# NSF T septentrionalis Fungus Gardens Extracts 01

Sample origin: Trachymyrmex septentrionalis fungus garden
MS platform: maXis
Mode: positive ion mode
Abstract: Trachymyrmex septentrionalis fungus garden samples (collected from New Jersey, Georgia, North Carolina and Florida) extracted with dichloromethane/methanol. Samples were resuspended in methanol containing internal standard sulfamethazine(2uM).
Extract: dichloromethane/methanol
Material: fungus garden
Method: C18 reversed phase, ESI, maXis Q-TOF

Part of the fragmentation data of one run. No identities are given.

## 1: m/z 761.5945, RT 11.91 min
#ProductMz, rel. int.
761.5891, 100
759.5986, 19
758.6450, 10
742.6371, 7
705.7054, 8
651.4565, 7
606.4872, 6
591.6141, 10
585.4991, 9
535.3308, 8
494.3528, 7
453.2078, 9
412.9532, 7
404.3787, 7
395.3629, 8
389.2708, 9
359.2560, 7
339.2033, 7
317.2039, 8
250.1906, 7
231.1977, 6
185.0801, 9

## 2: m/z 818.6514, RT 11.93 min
#ProductMz, rel. int.
818.6492, 100
816.5795, 6
815.5574, 3
801.4965, 3
761.6403, 3
751.6590, 3
750.6598, 10
722.4692, 4
708.5363, 3
706.5237, 22
698.4364, 7
697.4372, 4
689.5182, 4
662.5308, 7
660.5397, 3
595.4019, 4
594.4194, 3
520.3313, 3
352.1358, 3
308.1493, 3
306.1387, 3
184.0780, 3

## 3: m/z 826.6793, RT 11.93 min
#ProductMz, rel. int.
824.4934, 97
823.5524, 13
823.4783, 94
822.6197, 9
793.6686, 9
758.6468, 9
749.4496, 12
710.5311, 9
657.5287, 9
406.2523, 12
390.1649, 11
363.2783, 10
310.2797, 24
309.2782, 100
307.2635, 69
290.2496, 11
268.0944, 12
267.1026, 15
251.1776, 10
221.1058, 13
197.0864, 10
187.0910, 10

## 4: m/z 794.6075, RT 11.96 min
#ProductMz, rel. int.
794.6107, 100
792.8719, 2
790.6231, 4
725.0115, 2
714.5358, 6
647.5775, 2
646.4833, 2
590.4304, 2
523.3664, 3
522.3453, 3
510.3640, 2
454.2886, 2
330.1732, 2
318.2348, 2
318.1681, 2
306.1645, 2
304.1627, 2
277.1294, 2
267.0006, 2
250.1101, 9
242.0631, 2
238.1064, 3

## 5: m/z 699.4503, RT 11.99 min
#ProductMz, rel. int.
699.4469, 100
697.6347, 6
697.4210, 8
655.4610, 4
644.4162, 11
643.4333, 10
609.3979, 4
598.4880, 5
595.4676, 5
577.5294, 6
576.5012, 12
571.5516, 5
558.4550, 6
547.4551, 9
545.4527, 39
545.3733, 4
524.4862, 12
523.4745, 25
425.3361, 7
397.1592, 5
350.2798, 7
232.1146, 4

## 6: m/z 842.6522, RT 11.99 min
#ProductMz, rel. int.
842.6503, 100
840.6343, 31
838.7651, 5
783.6297, 6
778.0301, 6
733.5174, 5
730.5181, 6
716.4314, 6
670.4514, 7
669.9404, 6
656.5299, 6
585.1041, 7
546.3613, 5
510.0574, 5
496.3315, 6
473.3575, 7
313.2049, 7
301.1206, 7
291.1607, 5
233.1677, 5
225.1134, 5
197.0742, 7

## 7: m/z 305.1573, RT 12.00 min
#ProductMz, rel. int.
305.1581, 100
303.2474, 8
303.1463, 16
277.1420, 10
267.1425, 10
257.2327, 6
240.8785, 6
234.1710, 6
212.2328, 8

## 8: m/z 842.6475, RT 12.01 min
#ProductMz, rel. int.
842.6507, 100
840.6345, 18
839.6719, 6
825.0505, 5
811.6144, 4
790.5607, 5
776.4455, 4
730.5060, 5
729.5759, 5
685.6640, 5
597.4872, 5
388.2356, 4
370.2059, 4
349.2409, 3
301.0677, 6
290.1404, 6
277.2208, 4
204.1839, 4
197.0777, 6
189.1080, 4
183.1934, 5
181.0907, 5

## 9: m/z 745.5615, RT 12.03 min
#ProductMz, rel. int.
745.5590, 100
743.5768, 33
743.3569, 4
742.6378, 4
635.4785, 3
634.4297, 3
633.4280, 24
607.4054, 4
592.4993, 3
591.4902, 3
587.5416, 3
556.7084, 3
552.3408, 3
498.4415, 3
311.2900, 3
251.1326, 4
240.1361, 3
239.0848, 3
239.0666, 3
214.1227, 3
196.0642, 3
195.0004, 9

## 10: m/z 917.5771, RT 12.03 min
#ProductMz, rel. int.
917.5851, 35
913.7677, 6
913.6636, 6
835.6027, 6
831.5740, 7
830.5710, 15
796.6002, 6
673.4060, 6
641.2868, 7
640.2937, 26
639.5532, 6
639.2784, 68
638.2649, 15
607.0553, 11
563.5060, 8
553.2775, 11
552.2661, 69
551.2679, 100
465.3044, 6
406.2104, 8
349.2430, 7
310.2827, 6

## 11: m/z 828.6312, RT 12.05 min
#ProductMz, rel. int.
828.6348, 100
826.4492, 8
826.1164, 10
825.6432, 7
825.4926, 18
824.4853, 27
794.6125, 9
603.3732, 7
579.3635, 11
576.4410, 13
575.4141, 9
482.3974, 8
480.3296, 14
433.1813, 9
392.2887, 13
391.2757, 35
368.2034, 11
323.1657, 7
309.2756, 12
294.1509, 8
250.0077, 8
185.0971, 8

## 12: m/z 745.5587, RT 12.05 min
#ProductMz, rel. int.
745.5565, 100
743.5814, 63
743.4780, 7
742.6259, 8
728.5558, 5
710.6392, 10
701.3190, 7
684.6293, 7
635.4594, 11
633.4282, 21
592.5047, 5
420.2506, 5
415.0260, 5
385.3719, 7
349.2544, 5
347.2167, 6
318.2977, 5
299.0627, 5
297.2794, 5
239.0567, 5
217.0793, 6
195.0091, 7

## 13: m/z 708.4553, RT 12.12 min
#ProductMz, rel. int.
708.4562, 100
706.8127, 9
706.4763, 15
706.1485, 11
705.4381, 16
665.4095, 7
612.5077, 3
611.5047, 7
596.4684, 3
590.5255, 3
589.5242, 14
468.2321, 3
467.2236, 4
466.2325, 14
450.2081, 3
444.2424, 3
437.2011, 3
401.2039, 14
287.1900, 3
245.0963, 3
194.1024, 3
185.9938, 5

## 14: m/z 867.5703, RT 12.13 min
#ProductMz, rel. int.
865.4930, 13
523.4739, 6
328.0969, 8
327.0957, 42
310.0909, 6
309.0841, 47
293.0777, 7
292.0791, 6
291.0737, 100
285.0561, 6
284.0536, 67
273.0641, 20
268.2624, 7
266.0427, 53
250.0673, 12
249.0607, 45
248.0322, 33
231.0529, 8
206.0228, 8
193.0968, 39
184.0362, 16
168.0680, 6

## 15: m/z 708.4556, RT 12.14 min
#ProductMz, rel. int.
708.4530, 100
706.8119, 9
706.4932, 13
706.4418, 9
706.1483, 21
705.4474, 12
704.9481, 3
665.4121, 7
611.5178, 4
611.4828, 6
590.5110, 9
589.5279, 11
571.4849, 5
564.4973, 5
557.4513, 4
466.2299, 11
449.2001, 4
437.1978, 5
401.2028, 7
224.0108, 3
185.9892, 4
184.0669, 6

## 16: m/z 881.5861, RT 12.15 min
#ProductMz, rel. int.
879.7679, 4
879.4960, 100
349.0806, 5
342.1163, 4
341.1114, 23
336.9333, 4
324.1059, 4
323.1021, 25
306.0342, 4
305.0915, 8
304.9994, 12
291.0887, 4
288.9917, 5
287.9911, 7
286.9901, 85
284.0486, 14
283.0157, 10
268.9804, 4
267.0435, 4
266.0384, 13
248.0291, 5
198.0522, 11

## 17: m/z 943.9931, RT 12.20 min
#ProductMz, rel. int.
943.9915, 100
826.4246, 10
685.6615, 7
684.6369, 13
683.6357, 84
682.6360, 92
665.6342, 14
664.6242, 19
614.9787, 8
613.5111, 8
608.8238, 9
520.9276, 7
450.1515, 7
359.2928, 7
334.0179, 7
312.3240, 9
301.2874, 7
300.2867, 13
294.1459, 7
282.2754, 12
265.2480, 8
193.1331, 7

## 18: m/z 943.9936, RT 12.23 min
#ProductMz, rel. int.
943.9889, 100
899.8996, 9
872.3549, 6
811.9136, 8
799.0999, 7
788.4869, 7
745.8663, 7
688.6350, 9
683.6376, 30
682.6331, 30
664.6201, 23
662.0851, 8
648.1031, 7
646.6115, 10
636.6566, 7
635.2140, 7
612.1504, 6
579.1829, 6
578.8246, 6
532.8173, 7
426.3737, 7
247.0186, 6

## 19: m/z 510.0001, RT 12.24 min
#ProductMz, rel. int.
451.4808, 36
448.7545, 25
440.7396, 25
424.4741, 35
395.4868, 100
389.8149, 26
378.1172, 42
353.9183, 32
336.9149, 29
335.0142, 45
315.9897, 30
312.9672, 40
311.0526, 34
299.2626, 26
283.2777, 26
282.0265, 26
265.7877, 30
259.9576, 30
258.9433, 30
241.1289, 25
215.1769, 28
189.8853, 32

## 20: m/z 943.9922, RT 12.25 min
#ProductMz, rel. int.
943.9905, 100
921.9889, 5
858.0112, 5
806.1755, 8
751.2166, 5
746.9559, 5
736.7967, 4
735.0809, 5
733.0705, 5
683.6339, 23
682.6326, 14
675.1658, 4
664.6179, 9
576.4662, 5
568.1539, 5
389.1469, 5
379.0602, 6
369.1526, 4
318.8839, 6
282.8858, 5
282.2762, 6
214.9163, 4

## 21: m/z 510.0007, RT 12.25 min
#ProductMz, rel. int.
453.9385, 79
442.4857, 46
433.4929, 40
426.8435, 60
424.4839, 100
418.6942, 41
417.8781, 38
414.4856, 40
405.2423, 39
404.1363, 41
386.4773, 75
377.4628, 35
374.6698, 42
359.8262, 46
341.4038, 47
330.9721, 58
312.9604, 40
292.8504, 59
287.3497, 39
270.8764, 39
250.9405, 43
240.8791, 35

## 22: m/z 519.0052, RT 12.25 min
#ProductMz, rel. int.
517.0962, 19
508.0284, 15
480.4867, 24
451.5017, 15
442.4852, 62
439.0971, 15
424.9821, 14
395.4821, 100
368.9916, 19
368.9743, 14
357.2102, 15
344.9953, 17
338.2317, 15
336.9562, 17
334.0764, 17
330.9662, 31
319.9834, 17
280.0020, 16
255.9564, 19
226.9502, 13
211.0262, 18
176.9734, 19

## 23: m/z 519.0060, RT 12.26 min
#ProductMz, rel. int.
500.9106, 34
480.4819, 46
472.4779, 33
453.9456, 51
451.4923, 88
433.9363, 44
433.4752, 42
423.9652, 34
420.2524, 35
415.3703, 42
397.1764, 39
395.4845, 100
386.4765, 83
321.8658, 38
315.8398, 44
312.9569, 32
286.9700, 34
256.9645, 33
242.9458, 36
214.9226, 33
206.9828, 32
184.0760, 36

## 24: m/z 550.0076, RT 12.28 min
#ProductMz, rel. int.
548.0021, 49
545.9441, 59
492.2022, 52
489.5064, 77
487.2286, 59
472.9700, 48
471.2137, 55
454.9386, 75
453.9702, 100
450.7211, 68
441.9998, 70
441.4678, 52
432.4681, 64
431.5021, 72
413.9319, 52
398.4657, 48
395.4848, 57
380.9502, 58
366.4469, 83
322.3239, 48
265.0273, 47
188.9014, 47

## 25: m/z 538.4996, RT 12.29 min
#ProductMz, rel. int.
523.8986, 56
453.1906, 54
442.4766, 100
440.3547, 63
440.3172, 54
432.7697, 65
432.4770, 62
421.4615, 56
395.4590, 82
386.9870, 70
351.8122, 64
347.3507, 60
339.6541, 64
330.9810, 73
323.8710, 70
317.0092, 52
285.1802, 58
282.2779, 56
265.9907, 56
259.0244, 54
258.9110, 94
204.8811, 67

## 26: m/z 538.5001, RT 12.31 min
#ProductMz, rel. int.
530.8969, 45
498.5217, 74
498.4872, 100
494.7291, 64
480.4720, 64
475.1139, 51
465.2139, 47
454.9530, 45
451.4980, 98
442.9896, 68
440.6700, 82
417.4803, 46
413.7827, 45
406.3411, 47
404.7640, 61
395.4870, 93
381.7095, 56
375.2812, 50
371.3692, 46
336.0842, 53
315.0578, 45
250.9401, 73

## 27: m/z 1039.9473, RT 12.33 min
#ProductMz, rel. int.
1039.9404, 94
1037.9680, 14
1022.9526, 17
1021.9424, 98
1018.8005, 20
996.9630, 15
995.9521, 40
994.3845, 14
993.9702, 16
978.9520, 14
977.9384, 100
922.0226, 31
894.1997, 16
876.0599, 15
867.3747, 14
848.9448, 21
797.2231, 15
791.5222, 15
677.9725, 18
605.7740, 16
467.7412, 18
251.9124, 16

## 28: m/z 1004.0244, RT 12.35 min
#ProductMz, rel. int.
944.9835, 17
943.9938, 100
934.9354, 9
932.1898, 14
922.0083, 23
908.5687, 9
908.0706, 13
855.9686, 13
792.9103, 17
791.4075, 13
750.4896, 11
729.0141, 9
728.6029, 8
708.6866, 14
664.0522, 12
604.1582, 10
544.7343, 10
361.0524, 10
341.0012, 8
336.9711, 9
318.7878, 9
229.8069, 10

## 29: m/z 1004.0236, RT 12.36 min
#ProductMz, rel. int.
1001.9494, 9
986.8831, 5
978.4782, 8
962.7792, 4
945.9587, 5
945.0524, 9
944.9872, 19
943.9927, 100
922.0213, 8
869.1611, 7
776.6119, 5
719.1018, 5
713.8198, 5
709.6521, 7
693.6519, 5
490.7065, 7
313.8873, 6
260.8893, 5
230.8971, 7
228.8906, 4
216.8474, 5
175.0009, 5

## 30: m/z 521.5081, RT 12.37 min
#ProductMz, rel. int.
511.7279, 27
451.9872, 46
442.9921, 20
442.4866, 57
436.7308, 21
433.9346, 20
433.4767, 63
432.5052, 23
424.4783, 79
423.8492, 20
404.4959, 20
395.9833, 21
395.4872, 100
385.4691, 19
377.0959, 25
368.9667, 36
367.2680, 25
362.8009, 20
355.8136, 21
339.9727, 22
330.9699, 20
320.8314, 20

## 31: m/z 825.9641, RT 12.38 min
#ProductMz, rel. int.
825.9706, 100
822.0031, 4
789.9730, 3
752.6630, 4
731.2869, 6
693.0837, 6
661.5887, 6
630.6346, 4
611.6786, 6
606.3864, 6
605.6710, 8
589.4728, 10
522.7723, 4
465.9779, 6
464.9754, 4
401.6980, 4
395.8254, 3
384.7005, 4
363.7544, 4
341.9423, 5
329.8208, 4
295.9082, 4

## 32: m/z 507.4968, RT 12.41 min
#ProductMz, rel. int.
507.4956, 30
451.4841, 43
443.7633, 32
442.9837, 43
442.4947, 67
433.9305, 33
433.4800, 53
424.9924, 72
424.4693, 100
415.8235, 41
414.8546, 31
405.7851, 31
404.4884, 48
395.9890, 80
395.4802, 58
395.0051, 34
386.9960, 33
358.9696, 40
316.7908, 34
302.8194, 52
266.9239, 35
170.9701, 31

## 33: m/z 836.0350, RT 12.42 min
#ProductMz, rel. int.
836.0411, 99
807.9944, 100
733.9249, 13
704.7338, 20
698.8431, 15
692.6443, 19
686.5679, 21
675.9926, 13
651.5629, 13
586.6261, 13
564.0236, 12
560.7232, 16
547.7562, 13
530.7979, 12
515.4999, 14
435.8079, 12
435.2409, 13
359.0641, 19
352.0110, 22
342.8779, 16
324.8713, 15
303.0212, 14

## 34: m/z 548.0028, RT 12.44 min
#ProductMz, rel. int.
509.9771, 44
498.4899, 42
492.9681, 58
467.0662, 55
462.2508, 100
459.5085, 46
455.3049, 52
453.9453, 47
451.4879, 42
447.6931, 45
432.7617, 53
431.4664, 56
417.7935, 71
411.8835, 42
397.9597, 54
384.4722, 71
376.8136, 41
337.1667, 40
332.7834, 42
328.8214, 46
264.9117, 42
262.8449, 44

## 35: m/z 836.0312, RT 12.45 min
#ProductMz, rel. int.
836.0275, 37
810.0093, 7
808.9970, 18
808.0043, 100
780.2343, 8
716.6239, 8
698.7244, 8
697.0574, 10
681.4744, 9
646.0059, 8
622.7043, 8
622.5057, 12
589.1856, 8
473.9066, 8
463.7180, 9
441.6706, 7
392.8860, 10
388.9865, 11
382.9332, 7
355.0586, 10
299.0575, 8
225.0538, 10

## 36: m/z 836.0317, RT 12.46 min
#ProductMz, rel. int.
836.0425, 59
809.0377, 13
808.0055, 100
743.8566, 14
733.9426, 10
730.6505, 14
705.2987, 15
702.3335, 15
680.6948, 12
653.8676, 13
646.7421, 16
635.9457, 14
595.1512, 13
534.1960, 22
502.8692, 12
448.3313, 18
322.3969, 14
282.8825, 13
280.9503, 22
274.9359, 11
227.9565, 16
225.0417, 15

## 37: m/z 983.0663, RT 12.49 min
#ProductMz, rel. int.
951.9835, 6
943.9929, 8
923.0016, 35
922.0092, 100
912.6434, 8
898.8942, 7
863.0368, 8
825.9258, 6
806.4052, 8
796.7693, 9
741.5797, 5
664.6911, 7
637.8870, 6
637.7357, 8
622.6804, 6
618.5844, 5
614.8680, 6
502.3288, 7
450.0724, 6
438.2597, 11
414.8174, 10
264.9386, 8

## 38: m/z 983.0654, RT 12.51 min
#ProductMz, rel. int.
968.0003, 9
933.8765, 8
926.5533, 8
924.0222, 11
923.0259, 7
922.0125, 100
899.8966, 9
892.4636, 10
892.2636, 13
865.9423, 7
824.5161, 12
789.9763, 11
787.9639, 9
778.2716, 10
770.3068, 10
600.8644, 10
526.5153, 9
467.8561, 7
463.8826, 9
459.9203, 10
442.3172, 10
441.9782, 11

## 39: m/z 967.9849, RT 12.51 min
#ProductMz, rel. int.
965.5941, 9
950.1080, 6
950.0210, 7
924.0021, 6
923.0018, 23
922.0073, 100
887.7444, 7
882.0303, 5
871.0475, 5
854.5330, 6
847.8327, 8
764.7676, 10
754.9357, 6
743.6454, 8
732.6391, 6
731.4530, 9
700.7423, 5
510.4972, 7
458.9533, 7
431.9192, 9
278.0786, 6
226.0547, 7

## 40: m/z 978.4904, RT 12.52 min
#ProductMz, rel. int.
966.9654, 8
950.4622, 11
950.0106, 13
944.9664, 9
941.5040, 14
922.9926, 10
922.0082, 100
897.8824, 8
894.8138, 10
882.1119, 8
860.4598, 9
845.9774, 10
842.5414, 12
807.9781, 8
790.5823, 8
757.6957, 10
749.6140, 8
746.2144, 9
736.7529, 11
696.7287, 9
691.9572, 14
583.7794, 8

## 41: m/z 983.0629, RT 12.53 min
#ProductMz, rel. int.
943.9224, 9
924.0185, 7
922.9990, 11
922.0081, 100
821.7700, 9
797.4866, 10
790.9910, 6
786.8712, 8
779.3619, 9
773.9106, 7
768.7855, 8
704.9175, 12
680.7951, 7
660.9626, 8
645.0595, 7
525.0026, 16
519.4739, 12
462.9330, 15
459.4744, 13
356.0735, 7
300.0711, 8
257.1896, 11

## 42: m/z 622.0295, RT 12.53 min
#ProductMz, rel. int.
622.0251, 100
602.1217, 7
558.0164, 7
541.0283, 11
539.9955, 7
511.0930, 9
498.4914, 10
464.3447, 8
448.7515, 7
430.9114, 8
410.2788, 13
376.8733, 7
369.8806, 9
364.1360, 9
362.9626, 6
356.8936, 9
355.2010, 6
344.9304, 10
341.8374, 14
331.9658, 8
330.7220, 10
239.0893, 8

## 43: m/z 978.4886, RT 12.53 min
#ProductMz, rel. int.
950.4697, 14
922.9970, 24
922.0082, 100
881.9729, 14
804.5784, 16
781.5983, 17
749.6525, 13
731.9526, 23
715.4594, 16
660.8254, 14
610.5421, 13
563.8446, 16
481.4051, 12
460.2960, 16
435.9094, 18
433.9773, 15
424.8426, 18
401.3673, 23
400.8935, 13
357.0170, 23
306.3731, 14
267.0825, 15

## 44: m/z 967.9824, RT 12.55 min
#ProductMz, rel. int.
951.4875, 13
923.0587, 21
922.0092, 100
844.6990, 11
795.6229, 11
779.6709, 12
751.5897, 13
684.5578, 13
663.8630, 10
657.9332, 12
549.7603, 12
519.5003, 11
507.5051, 17
469.1841, 10
466.3885, 10
433.2991, 15
424.4807, 11
421.3271, 13
414.8573, 21
393.0021, 11
379.0398, 12
314.9855, 15

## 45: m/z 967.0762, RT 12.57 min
#ProductMz, rel. int.
928.9727, 10
922.9922, 23
922.0027, 100
921.9254, 9
907.9362, 10
902.0085, 10
895.8444, 9
842.4028, 16
832.0040, 9
798.4936, 10
790.0328, 9
677.9597, 10
677.8539, 10
598.6751, 13
581.7811, 9
542.6765, 9
519.5137, 29
507.5098, 16
497.8646, 10
413.9016, 9
379.4052, 12
337.8690, 9

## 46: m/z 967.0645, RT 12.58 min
#ProductMz, rel. int.
949.9600, 10
923.0034, 36
922.6151, 11
922.0054, 100
902.0934, 15
884.6131, 8
815.0840, 11
806.8998, 9
790.9980, 10
790.0056, 7
780.7997, 10
774.5701, 8
770.8779, 6
666.7551, 8
642.8084, 6
627.7628, 5
595.8770, 10
566.1636, 6
549.8184, 6
384.0666, 8
320.8438, 7
265.0062, 12

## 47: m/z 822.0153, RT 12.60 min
#ProductMz, rel. int.
822.0166, 100
787.6549, 7
734.7028, 5
727.9154, 6
691.7773, 5
689.9846, 9
678.6030, 8
677.9752, 7
674.6920, 6
670.6913, 8
664.5689, 8
652.9444, 15
611.0308, 7
594.6738, 10
578.3857, 9
544.0199, 12
541.7807, 7
538.9999, 10
472.9569, 10
456.9374, 9
414.7397, 5
314.9505, 8

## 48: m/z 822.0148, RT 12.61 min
#ProductMz, rel. int.
776.0213, 51
689.6876, 62
659.6617, 38
641.8093, 78
636.9777, 62
629.9526, 76
625.3679, 33
611.6321, 79
602.6633, 51
595.7686, 77
582.2368, 48
575.1469, 64
572.7314, 40
571.2001, 100
569.9734, 28
568.9801, 35
534.6111, 36
514.8707, 65
443.9879, 82
370.8333, 60
249.0712, 70
210.9672, 75

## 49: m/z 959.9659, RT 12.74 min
#ProductMz, rel. int.
957.9916, 100
922.0099, 13
825.9966, 13
792.7186, 7
789.9866, 9
774.0462, 8
740.9216, 8
729.9188, 12
713.3670, 9
676.7139, 11
657.0092, 10
640.8999, 10
630.0493, 10
623.7867, 11
593.5762, 8
560.6686, 10
498.6099, 10
498.4855, 11
480.4748, 9
452.7283, 8
451.4956, 8
443.9975, 9

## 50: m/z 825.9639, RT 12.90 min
#ProductMz, rel. int.
825.9656, 100
823.0171, 8
822.0206, 14
720.8013, 6
693.9544, 5
689.4105, 5
649.7213, 5
632.8198, 6
624.7437, 4
616.7155, 5
609.2386, 4
581.8044, 5
578.7941, 6
562.9445, 4
534.9048, 4
529.9767, 4
509.7076, 6
496.8922, 5
471.0206, 5
469.9441, 5
455.8789, 5
402.8863, 5

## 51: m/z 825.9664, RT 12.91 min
#ProductMz, rel. int.
825.9649, 100
823.0270, 5
821.9971, 6
693.9463, 9
676.8538, 2
653.7474, 2
640.8842, 3
636.8765, 5
604.9881, 3
592.6133, 4
581.9440, 3
581.3619, 4
536.8760, 3
532.9008, 4
480.1041, 3
334.0511, 2
322.8459, 4
299.0431, 3
263.9001, 3
248.0541, 4
224.9590, 3
190.9753, 4

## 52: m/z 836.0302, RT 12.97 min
#ProductMz, rel. int.
836.0350, 100
808.9925, 22
808.0033, 90
759.9521, 7
745.0592, 8
726.8517, 9
726.6010, 7
704.7210, 10
677.7745, 9
660.0881, 11
570.8813, 14
548.8024, 11
541.7233, 7
533.0192, 12
512.4931, 16
510.3388, 15
495.9153, 11
493.4243, 11
429.0865, 12
335.9690, 17
282.0518, 7
273.0132, 14

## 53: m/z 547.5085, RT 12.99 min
#ProductMz, rel. int.
545.9401, 72
483.0088, 100
474.8008, 60
473.9532, 69
456.0789, 67
454.9201, 52
451.0562, 100
435.0134, 81
434.9285, 66
419.8491, 58
408.7452, 53
369.8523, 86
360.9582, 55
343.0028, 87
333.4099, 77
331.2067, 58
287.1065, 82
245.9348, 51
230.9873, 73

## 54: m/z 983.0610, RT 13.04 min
#ProductMz, rel. int.
944.9850, 4
944.2247, 6
943.9856, 18
924.0310, 7
923.0121, 21
922.0109, 100
921.8770, 5
895.8455, 4
827.6823, 4
823.6489, 5
806.6730, 5
740.8643, 5
705.2775, 5
677.9684, 5
542.8019, 7
542.7618, 5
536.8353, 5
532.0305, 9
459.8715, 4
416.9548, 4
337.9320, 6
173.0769, 5

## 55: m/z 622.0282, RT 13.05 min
#ProductMz, rel. int.
622.0368, 100
558.0045, 14
541.0027, 16
540.0093, 26
521.1907, 13
509.0381, 17
507.1733, 9
497.0042, 10
476.0006, 11
475.0007, 13
457.9838, 8
420.9388, 7
398.3636, 21
396.9680, 16
388.9441, 12
337.0483, 7
311.8171, 13

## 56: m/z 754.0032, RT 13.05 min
#ProductMz, rel. int.
713.9628, 19
712.9509, 11
711.9557, 100
649.5928, 6
643.7574, 7
618.7223, 7
575.7181, 8
570.9340, 13
554.8790, 5
529.9527, 7
512.8101, 12
504.7570, 9
487.9475, 12
483.3208, 13
480.8998, 9
474.9183, 10
440.9989, 9
368.8506, 10
359.0236, 5
338.9520, 10
300.1234, 9

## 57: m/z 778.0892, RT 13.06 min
#ProductMz, rel. int.
695.0105, 19
693.9938, 100
626.6655, 11
616.8400, 12
598.8304, 10
590.9281, 15
564.2618, 10
561.9734, 21
544.8433, 24
542.0136, 11
501.7715, 11
495.0285, 12
492.8876, 13
487.8794, 10
481.8208, 13
473.8339, 13
473.4266, 10
457.8907, 12
386.9932, 14
337.2018, 10
235.9812, 11
221.1232, 16

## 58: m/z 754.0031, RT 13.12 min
#ProductMz, rel. int.
720.0945, 9
713.9509, 63
712.9562, 20
711.9553, 100
613.9949, 13
605.1535, 11
583.4542, 12
581.9335, 16
581.5025, 12
579.9388, 11
543.8741, 9
513.9229, 13
503.1150, 9
487.4259, 19
478.7446, 9
447.9194, 14
431.8992, 9
422.8098, 10
401.9642, 12
331.8598, 13
300.9047, 10
239.0941, 11

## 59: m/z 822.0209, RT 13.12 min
#ProductMz, rel. int.
822.0153, 100
721.6808, 9
693.9415, 14
686.7072, 9
660.8792, 8
656.1425, 5
574.2021, 6
571.2606, 9
564.8177, 7
563.1106, 10
510.6986, 9
446.8540, 8
311.8828, 15
273.0759, 7

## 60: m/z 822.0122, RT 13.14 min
#ProductMz, rel. int.
822.0073, 100
712.6045, 14
643.8173, 16
607.2545, 19
605.7447, 14
590.9131, 9
584.8701, 26
579.9642, 22
535.9662, 25
531.8805, 16
527.0290, 16
494.1739, 17
486.6782, 15
465.9608, 22
462.6994, 18
434.9433, 21
416.8469, 24
381.9211, 24
339.1174, 13
